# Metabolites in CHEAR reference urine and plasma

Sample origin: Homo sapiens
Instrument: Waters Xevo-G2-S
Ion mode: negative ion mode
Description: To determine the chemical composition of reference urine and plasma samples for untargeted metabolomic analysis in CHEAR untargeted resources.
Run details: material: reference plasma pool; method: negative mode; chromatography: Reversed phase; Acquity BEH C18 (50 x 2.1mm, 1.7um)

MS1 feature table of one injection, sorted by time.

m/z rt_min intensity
176.965 7.24 2.8e3
350.997 7.24 2.6e3
462.784 7.24 2.3e3
450.831 7.24 1.9e3
343.907 7.25 2.9e3
256.015 7.27 3.2e3
182.915 7.29 3.9e3
332.815 7.29 3.6e3
254.987 7.29 2.4e3
176.937 7.29 2.4e3
324.988 7.29 2.0e3
204.958 7.29 1.9e3
347.004 7.30 1.3e4
210.928 7.30 2.9e3
342.993 7.30 2.6e3
376.994 7.30 2.3e3
301.000 7.32 4.0e3
450.844 7.32 2.4e3
514.739 7.32 2.1e3
340.002 7.34 6.6e3
414.815 7.34 3.8e3
280.986 7.34 2.3e3
226.977 7.34 2.3e3
558.890 7.34 2.0e3
320.888 7.35 5.1e3
577.876 7.35 4.9e3
1060.032 7.35 2.7e3
152.905 7.35 2.5e3
421.009 7.35 2.2e3
302.989 7.35 2.0e3
467.002 7.35 2.0e3
346.000 7.37 1.3e4
344.961 7.37 3.9e3
547.940 7.37 3.0e3
276.856 7.37 2.4e3
338.991 7.39 7.7e3
190.997 7.39 3.2e3
304.979 7.39 2.3e3
374.987 7.39 2.1e3
292.988 7.39 2.1e3
